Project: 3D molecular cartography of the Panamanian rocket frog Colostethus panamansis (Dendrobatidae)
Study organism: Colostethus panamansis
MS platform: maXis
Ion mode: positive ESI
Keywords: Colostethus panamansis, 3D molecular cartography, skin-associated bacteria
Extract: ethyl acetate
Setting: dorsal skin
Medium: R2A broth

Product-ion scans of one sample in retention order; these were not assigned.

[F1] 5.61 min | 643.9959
Product m/z,Abund
366.137,6
397.027,6
408.244,5
409.486,5
422.860,5
493.021,7
504.822,8
644.005,100

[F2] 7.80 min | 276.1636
Product m/z,Abund
112.075,11
120.082,14
130.066,14
136.077,22
175.085,19
191.118,16
204.943,10
206.920,12
206.945,16
222.956,29
231.147,17
240.962,54
241.966,11
242.944,25
243.946,12
244.931,15
258.974,100
259.144,22
259.975,39
260.954,42
261.957,26
262.934,34

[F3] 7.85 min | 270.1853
Product m/z,Abund
98.059,18
110.063,6
122.062,6
137.100,8
141.100,10
149.130,5
154.062,6
166.123,11
169.092,9
183.099,5
183.149,54
184.151,8
201.926,6
210.118,6
211.143,100
212.147,17
226.145,16
234.915,6
238.971,6
254.165,6
256.975,7
270.188,11

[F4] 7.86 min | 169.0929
Product m/z,Abund
96.080,35
98.059,100
108.072,19
114.096,14
122.081,20
124.073,17
128.153,15
133.016,17
135.003,18
137.041,20
141.102,21
142.097,14
145.077,13
149.043,16
151.023,35
152.051,14
152.076,15
154.068,25
154.982,24
167.055,25

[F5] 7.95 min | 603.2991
Product m/z,Abund
129.101,6
130.055,6
130.084,6
147.077,30
169.109,5
169.131,14
182.079,5
183.152,5
197.127,34
198.117,7
227.100,5
233.127,13
240.096,5
244.128,100
245.131,17
344.204,4
360.191,9
390.164,5
407.195,12
504.242,7
556.258,5
586.229,4

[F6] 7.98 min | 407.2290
Product m/z,Abund
98.099,5
128.106,8
164.105,26
166.124,7
170.114,6
194.119,15
196.133,20
210.114,15
212.128,33
230.139,100
231.143,8
245.183,17
277.187,8
323.196,79
324.199,16
325.211,7
335.194,6
353.205,16
371.218,41
372.218,7
389.224,9
390.232,5

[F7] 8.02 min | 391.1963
Product m/z,Abund
142.085,8
168.101,6
178.080,8
181.137,5
194.119,8
196.094,6
196.126,6
208.099,5
212.127,10
214.108,28
215.115,5
229.154,8
230.136,44
231.139,5
232.116,31
258.131,6
307.169,23
308.163,5
309.173,7
355.186,100
356.187,18
391.200,6

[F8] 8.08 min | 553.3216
Product m/z,Abund
96.081,10
147.075,13
155.090,8
169.133,8
175.115,10
183.148,22
195.073,7
211.144,20
223.085,8
227.102,9
235.100,7
242.152,8
244.128,100
245.064,6
245.134,8
282.093,10
296.148,10
314.137,7
318.654,7
343.085,7
379.229,6
509.265,9

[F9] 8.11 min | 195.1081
Product m/z,Abund
98.061,56
98.093,4
99.067,13
107.050,7
110.020,4
118.058,3
122.909,3
123.967,3
132.931,3
135.045,3
139.088,3
142.976,3
146.057,3
151.063,12
153.075,4
171.018,2
195.112,100

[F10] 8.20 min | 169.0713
Product m/z,Abund
101.035,2
115.056,9
140.048,2
141.062,2
142.046,2
142.071,2
144.020,2
145.880,2
146.956,2
151.018,2
152.020,2
153.020,2
167.056,2
169.075,100

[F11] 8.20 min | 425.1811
Product m/z,Abund
120.080,15
130.063,15
134.095,12
183.153,19
197.129,15
198.087,41
203.087,13
204.073,11
211.141,25
246.108,27
247.119,16
260.124,12
263.138,11
264.123,100
265.126,31
341.149,79
342.147,32
371.164,15
389.176,53
390.136,13
390.178,11
407.175,15

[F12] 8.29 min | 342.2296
Product m/z,Abund
114.054,7
144.099,8
153.106,8
153.138,100
154.143,14
167.064,8
167.150,13
169.170,12
181.132,82
182.141,13
183.150,25
198.020,8
201.104,8
209.129,46
210.128,13
229.154,31
243.171,31
244.171,11
294.179,9
323.099,8
340.191,9
340.222,36

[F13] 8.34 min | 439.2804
Product m/z,Abund
98.061,5
126.062,3
154.045,3
155.080,5
167.116,5
169.067,4
183.148,25
184.151,6
205.100,4
211.144,33
229.154,100
230.158,12
234.026,4
239.122,4
240.170,3
274.144,4
325.212,4
326.206,95
327.211,12
366.661,4
421.277,4
437.237,9

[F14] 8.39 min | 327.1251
Product m/z,Abund
107.049,52
114.042,25
118.063,9
119.052,6
119.086,5
120.048,5
135.064,7
136.074,100
137.078,11
138.113,5
146.057,9
147.044,8
153.136,7
193.093,11
207.099,7
221.090,13
254.116,8
283.094,6
299.143,6
301.105,17
317.082,5
319.119,20

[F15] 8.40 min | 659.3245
Product m/z,Abund
98.092,7
120.082,18
141.101,26
169.100,12
171.107,7
179.118,9
199.107,17
227.100,21
227.143,19
229.116,9
245.111,15
247.125,12
316.178,7
344.182,100
345.184,11
347.160,6
367.891,7
491.247,10
560.266,6
588.301,8
657.291,9
659.333,25

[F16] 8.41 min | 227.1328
Product m/z,Abund
96.042,9
111.091,14
114.054,28
114.091,27
124.112,29
125.071,17
126.129,14
136.111,7
138.077,7
153.067,9
153.104,5
153.139,100
154.141,20
163.125,18
181.095,13
181.133,57
182.128,9
184.957,10
199.144,17
202.973,6
209.127,10
210.112,10

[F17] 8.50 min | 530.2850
Product m/z,Abund
112.054,8
120.069,10
127.087,34
138.054,11
155.082,41
156.081,11
156.100,8
183.149,18
186.094,8
189.086,8
209.135,8
229.153,100
264.149,9
268.133,9
284.137,15
285.155,8
302.146,9
337.105,11
360.188,10
379.159,8
418.184,8
473.338,8

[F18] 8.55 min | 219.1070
Product m/z,Abund
103.052,11
105.078,6
106.040,4
106.063,4
111.044,4
113.033,13
113.061,4
120.081,100
121.084,7
128.033,4
128.059,5
129.067,4
131.049,5
143.048,4
146.093,6
156.012,4
174.055,4
174.092,6
190.947,4
191.114,3
203.934,3
204.919,4

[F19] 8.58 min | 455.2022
Product m/z,Abund
95.057,13
102.055,14
110.081,9
130.053,9
142.051,8
162.090,8
167.075,13
195.052,10
197.126,13
209.091,9
212.105,9
214.108,8
215.137,100
216.129,10
217.142,10
241.075,14
294.066,9
337.084,8
342.185,8
365.213,8
387.182,8
439.211,8

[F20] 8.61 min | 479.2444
Product m/z,Abund
115.090,24
181.096,60
198.122,27
209.088,26
217.115,57
218.125,15
226.118,61
259.129,12
261.124,13
262.124,12
296.155,17
306.150,20
307.146,14
314.171,100
315.174,20
322.167,18
323.169,42
406.202,22
434.200,22
435.222,14
436.248,14
477.189,15

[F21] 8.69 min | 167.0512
Product m/z,Abund
109.071,9
115.007,16
123.082,7
133.013,32
134.012,8
135.016,10
138.112,11
139.828,11
140.131,9
149.046,10
150.046,16
151.024,100
153.025,7
167.052,13

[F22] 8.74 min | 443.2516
Product m/z,Abund
128.072,4
159.071,4
183.110,47
183.153,4
184.115,7
193.072,4
204.064,4
211.143,100
212.145,11
213.159,4
218.141,4
231.116,11
233.124,62
234.127,9
251.136,10
274.150,4
303.113,5
305.089,6
313.109,4
372.881,4
395.734,4
441.381,4

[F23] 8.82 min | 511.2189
Product m/z,Abund
98.062,7
101.068,7
111.072,6
120.080,10
138.055,7
158.120,10
161.074,7
205.071,10
208.120,7
209.099,6
220.052,10
233.092,7
267.108,100
268.116,9
269.084,9
301.095,6
319.102,6
354.182,7
407.266,6
479.199,7
509.189,6
509.216,8

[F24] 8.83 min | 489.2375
Product m/z,Abund
98.061,4
99.069,4
120.081,11
136.079,3
140.073,3
154.071,7
172.110,3
193.919,3
217.134,11
226.061,3
229.049,3
245.127,100
246.126,6
258.086,3
265.052,4
284.036,3
285.126,5
293.139,4
348.162,3
422.200,3
442.201,3
444.204,3

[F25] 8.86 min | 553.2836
Product m/z,Abund
107.052,11
120.080,13
133.058,13
136.075,27
160.077,10
183.109,15
197.132,14
209.092,7
211.138,19
213.087,22
230.113,100
231.114,12
239.125,8
243.134,15
270.136,7
271.038,7
283.151,10
285.079,8
311.137,32
312.139,10
319.052,11
323.056,8

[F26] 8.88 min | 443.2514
Product m/z,Abund
120.071,5
147.021,4
153.069,3
164.071,4
165.059,3
211.144,17
227.105,3
232.132,3
233.126,100
234.126,12
246.080,4
249.095,4
251.135,37
252.137,6
279.107,3
293.115,3
303.127,6
316.167,3
318.994,4
384.237,3
386.165,3
408.201,4

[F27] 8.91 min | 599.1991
Product m/z,Abund
131.089,2
156.006,2
178.987,2
201.083,2
226.025,2
277.115,18
279.086,3
294.086,2
301.073,29
319.053,2
319.222,2
321.130,100
321.176,3
322.132,19
323.054,12
323.148,3
323.182,2
324.152,2
341.180,6
342.182,2
452.967,2
488.184,2

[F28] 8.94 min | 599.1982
Product m/z,Abund
194.112,4
196.055,4
244.130,6
245.128,5
257.082,4
280.094,4
301.072,65
302.069,4
303.072,4
319.080,4
319.102,5
321.095,8
321.130,100
322.135,17
323.061,6
323.133,5
323.180,6
341.184,5
371.065,6
371.099,4
386.138,4
388.651,4

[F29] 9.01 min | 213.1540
Product m/z,Abund
98.063,11
100.074,11
103.058,5
107.084,10
111.110,5
114.042,6
114.091,36
126.088,11
130.063,5
132.082,6
140.143,100
141.146,25
144.091,7
153.056,6
156.093,5
168.137,24
170.100,9
185.106,5
185.167,14
187.115,6
195.938,6
211.145,12

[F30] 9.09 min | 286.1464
Product m/z,Abund
114.094,2
121.065,2
130.065,100
131.069,11
132.076,5
133.097,2
135.044,2
135.084,2
149.099,3
154.055,2
156.080,2
159.092,2
167.115,2
170.060,11
171.058,2
177.138,2
202.039,2
240.937,2
268.088,2
269.126,2
270.051,2
270.077,2

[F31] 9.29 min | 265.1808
Product m/z,Abund
102.970,83
111.064,55
120.084,89
126.088,55
144.974,55
165.164,57
178.125,53
179.105,98
185.046,65
190.850,55
194.869,66
195.038,100
198.098,81
203.023,66
203.133,55
205.046,76
210.118,70
220.882,69
226.983,53
232.132,65

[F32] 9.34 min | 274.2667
Product m/z,Abund
103.968,11
105.073,14
106.091,39
109.064,13
120.980,18
123.082,21
126.061,14
127.073,15
130.975,11
135.102,12
143.085,20
154.064,12
156.079,17
159.094,20
163.116,14
169.121,11
182.052,13
202.087,23
230.246,12
231.252,22
256.264,100
257.266,36

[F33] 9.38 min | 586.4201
Product m/z,Abund
138.072,4
177.123,4
192.135,4
195.146,4
227.094,4
235.120,100
236.121,17
237.129,8
251.135,4
257.068,4
266.855,4
317.281,6
331.129,4
342.109,4
414.973,4
426.885,4
457.290,4
508.267,4
558.009,8
569.402,25
570.407,7
571.403,10

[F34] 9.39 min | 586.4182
Product m/z,Abund
127.054,5
132.090,5
138.064,5
139.068,5
157.121,5
216.050,5
235.120,100
236.123,18
237.129,13
244.010,8
279.099,7
302.104,5
310.697,5
336.289,5
357.087,5
387.211,5
541.238,5
557.999,7
558.425,5
569.400,5
570.411,10
571.418,5

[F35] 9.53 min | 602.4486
Product m/z,Abund
95.090,8
110.071,4
125.092,4
163.149,5
166.060,5
178.135,9
209.073,4
209.189,3
223.152,12
229.153,5
251.150,100
252.152,16
253.151,4
430.053,4
436.241,4
461.381,10
517.381,4
529.440,5
548.232,3
574.470,6
585.434,22
586.437,10

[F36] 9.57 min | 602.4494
Product m/z,Abund
155.083,8
166.063,6
181.053,6
194.114,7
198.230,9
212.208,7
219.090,8
223.159,10
251.150,100
265.061,6
279.206,7
292.742,7
330.066,16
364.118,6
385.228,6
444.360,8
461.390,9
506.071,6
543.468,8
585.265,6
585.449,8
599.384,9

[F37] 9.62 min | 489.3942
Product m/z,Abund
101.079,5
123.081,8
133.087,5
159.057,7
176.071,5
177.099,6
193.128,6
215.081,6
223.089,5
226.054,5
286.981,6
322.129,9
330.045,5
330.246,6
357.920,5
358.150,6
359.075,5
398.103,7
444.293,8
444.347,100
445.355,38
446.351,18

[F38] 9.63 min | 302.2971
Product m/z,Abund
97.101,6
102.092,9
106.089,14
116.071,4
124.076,5
125.061,5
137.085,5
199.004,6
201.037,5
213.092,7
218.890,4
220.969,5
238.124,5
240.257,5
243.969,4
256.095,5
258.277,7
259.020,7
259.149,4
259.280,7
284.293,100
285.298,20

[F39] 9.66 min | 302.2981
Product m/z,Abund
98.102,8
106.042,9
106.068,8
106.084,15
107.090,11
113.058,8
116.967,14
121.102,9
123.117,8
131.089,9
132.986,9
137.058,10
140.079,9
142.129,10
172.115,8
225.038,8
239.116,8
239.998,11
249.109,11
258.280,13
284.294,100
285.295,22

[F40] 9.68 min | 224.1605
Product m/z,Abund
99.988,11
109.053,11
109.104,21
131.966,15
135.094,12
140.952,13
142.060,13
146.096,16
149.104,14
153.002,10
155.083,11
155.978,14
160.074,10
176.067,10
183.010,28
188.981,11
190.996,34
192.001,21
207.033,100
209.011,25
209.057,11
210.011,13

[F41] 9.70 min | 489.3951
Product m/z,Abund
97.100,10
145.062,8
212.088,8
226.177,23
265.095,7
266.168,10
287.160,8
288.153,9
289.094,7
289.212,8
291.092,7
318.159,8
329.217,8
341.104,9
374.027,10
378.234,7
426.342,9
438.017,7
442.344,10
444.349,100
445.355,39
446.344,20

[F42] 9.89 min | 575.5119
Product m/z,Abund
120.081,26
137.091,27
139.098,29
165.100,28
185.897,24
194.077,26
213.136,28
215.134,25
237.117,26
250.176,40
252.199,29
277.141,33
288.079,25
346.171,30
371.047,25
382.814,30
426.192,28
455.117,25
478.984,26
556.474,92
558.487,45
573.510,100

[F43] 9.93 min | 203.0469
Product m/z,Abund
97.013,3
99.025,3
102.048,5
121.041,3
125.008,10
141.070,6
152.062,4
153.070,12
155.084,3
158.071,3
160.033,4
160.108,3
171.021,3
184.033,12
184.083,3
185.042,96
186.048,100
187.025,3
187.050,18
187.097,4
191.057,3
203.049,15

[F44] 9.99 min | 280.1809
Product m/z,Abund
97.072,56
148.041,50
155.086,79
157.100,55
175.073,100
179.095,61
194.145,61
208.060,48
216.997,45
218.189,45
219.051,44
222.122,62
223.061,57
225.041,49
226.110,45
229.125,49
235.151,62
241.046,47
254.958,56
260.125,45

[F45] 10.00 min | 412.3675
Product m/z,Abund
97.065,8
107.085,6
109.065,7
123.112,11
142.131,12
145.035,7
169.043,7
196.146,7
255.233,55
256.231,21
256.285,6
270.142,8
272.257,23
281.058,7
301.197,8
312.289,100
313.291,30
338.311,8
353.193,9
356.313,6
365.356,7
376.230,7

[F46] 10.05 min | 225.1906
Product m/z,Abund
96.083,25
107.085,27
110.091,36
117.021,28
119.004,36
131.904,24
137.065,64
139.127,27
149.097,27
150.914,25
156.014,22
163.970,30
169.034,23
180.174,90
181.134,27
181.170,22
191.003,41
192.005,51
207.033,61
209.012,100
209.074,26
210.015,59

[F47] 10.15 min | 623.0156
Product m/z,Abund
125.991,5
287.949,6
289.944,8
291.938,5
309.955,5
329.958,5
331.953,13
333.948,6
351.960,5
353.954,5
373.963,5
393.970,21
395.970,4
413.980,12
415.973,8
455.985,17
457.984,6
475.991,16
477.989,38
540.005,100
541.008,11
558.016,30

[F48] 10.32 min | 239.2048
Product m/z,Abund
96.081,8
97.090,5
103.053,4
105.074,7
110.097,8
119.087,7
124.112,15
136.114,19
137.093,7
138.126,7
146.058,7
148.072,7
149.084,5
150.126,6
163.110,4
178.122,100
178.162,5
179.089,5
179.122,10
194.191,13
195.199,5
206.123,5

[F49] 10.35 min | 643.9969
Product m/z,Abund
176.068,5
176.978,4
188.101,5
207.100,6
229.066,5
241.132,5
277.123,5
287.098,4
292.149,6
300.174,4
319.220,7
319.244,5
320.078,6
323.257,4
327.192,4
398.314,5
437.192,100
438.195,43
439.180,6
439.221,6
440.195,6
441.138,5

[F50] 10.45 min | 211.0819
Product m/z,Abund
107.070,3
115.057,7
137.127,3
140.050,5
140.068,3
142.065,3
166.066,3
167.062,11
167.201,4
169.076,96
170.079,9
175.962,4
179.069,3
183.053,4
185.069,9
185.105,4
187.075,3
192.070,3
193.075,100
193.139,3
194.075,16
211.085,83

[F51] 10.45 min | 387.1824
Product m/z,Abund
101.059,5
117.073,2
121.060,3
131.085,2
133.066,2
135.008,2
147.113,4
175.015,100
176.016,6
193.025,10
211.172,2
227.044,8
231.076,9
236.135,2
275.067,12
276.068,3
299.066,2
331.074,2
331.131,49
332.135,7
379.177,2
387.178,2

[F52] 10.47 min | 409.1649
Product m/z,Abund
121.012,21
129.071,34
155.020,46
156.029,33
163.030,23
167.968,24
170.094,18
171.016,100
174.965,18
179.112,24
237.135,18
250.156,26
257.035,22
269.104,24
286.019,18
306.933,18
333.279,57
350.169,18
391.281,20
406.287,30
407.233,27
407.308,28

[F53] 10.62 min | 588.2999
Product m/z,Abund
97.103,4
122.059,10
140.069,7
152.068,7
170.084,5
188.090,37
189.095,6
206.103,9
220.033,7
250.043,4
276.066,6
285.242,100
286.247,17
287.245,5
294.074,7
420.255,5
486.260,18
504.272,31
505.277,5
534.282,5
552.286,4
558.009,6

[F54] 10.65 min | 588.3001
Product m/z,Abund
122.059,7
140.070,4
152.070,9
170.082,6
175.096,5
188.092,34
202.023,4
206.102,10
220.039,8
221.036,4
285.240,100
286.245,21
294.073,8
408.248,5
420.258,5
437.199,6
486.258,14
504.272,17
505.277,8
516.273,5
534.281,5
552.291,4

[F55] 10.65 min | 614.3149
Product m/z,Abund
121.103,5
135.119,3
151.152,2
152.074,2
153.128,2
188.094,6
206.104,2
210.057,1
220.034,16
221.046,2
268.061,2
283.127,1
287.071,2
295.153,2
304.076,2
311.257,100
312.262,19
313.260,4
337.233,2
477.076,1
530.281,2
611.314,2

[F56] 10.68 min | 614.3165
Product m/z,Abund
95.086,2
97.066,2
121.101,2
149.130,2
153.128,2
163.158,2
188.092,8
189.104,1
208.012,2
219.212,2
220.036,13
220.212,3
221.040,1
229.157,1
237.225,3
268.057,3
286.071,2
304.078,1
311.258,100
311.356,1
312.264,19
313.273,2

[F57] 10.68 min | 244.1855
Product m/z,Abund
95.082,12
97.099,7
107.114,5
114.971,5
117.073,7
123.079,7
123.120,5
135.112,7
136.061,100
137.049,19
142.121,6
154.075,5
161.096,5
173.131,5
175.034,5
177.124,5
185.154,5
197.190,5
206.939,5
209.046,6
226.092,7
242.289,6

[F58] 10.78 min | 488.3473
Product m/z,Abund
95.085,1
123.114,1
127.114,2
136.062,15
137.045,100
138.048,3
149.135,3
166.159,1
167.166,2
235.119,2
263.149,1
317.288,1
335.291,5
336.314,2
337.298,1
443.345,3
444.347,4
446.341,3
470.326,2
471.332,44
472.336,12
473.338,2

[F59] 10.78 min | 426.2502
Product m/z,Abund
114.058,4
153.003,4
155.113,4
171.164,4
173.019,4
182.109,4
191.994,4
192.078,4
211.216,7
212.093,4
216.068,5
221.082,4
250.007,4
253.118,4
254.250,17
255.252,4
264.110,4
285.242,100
286.246,17
287.252,5
393.184,4
409.264,5

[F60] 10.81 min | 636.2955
Product m/z,Abund
120.966,4
188.091,4
206.018,14
228.085,27
246.096,9
272.027,4
290.039,14
311.257,18
326.066,11
351.246,3
409.173,3
413.207,17
414.214,4
431.215,100
432.221,21
474.263,11
486.264,4
516.270,4
582.289,5
600.294,26
601.307,6
618.310,3

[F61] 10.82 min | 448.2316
Product m/z,Abund
135.082,8
189.015,6
195.007,8
197.141,5
203.089,5
207.137,6
231.131,5
285.241,41
286.232,11
307.225,5
325.227,5
333.287,7
336.294,5
387.197,20
388.182,6
401.188,6
403.300,5
405.201,100
406.214,6
429.322,5
446.243,7
446.338,6

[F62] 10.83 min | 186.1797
Product m/z,Abund
100.044,29
102.092,100
125.974,27
132.081,36
140.127,21
148.966,24
150.047,30
184.177,21

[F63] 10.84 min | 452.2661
Product m/z,Abund
97.065,2
97.103,2
98.988,2
107.085,4
119.084,2
121.102,2
135.116,3
137.130,2
139.115,2
149.129,4
151.149,3
153.103,2
153.134,2
163.148,2
207.125,3
219.211,5
237.219,11
280.264,4
311.257,100
312.259,20
313.264,2
449.331,2
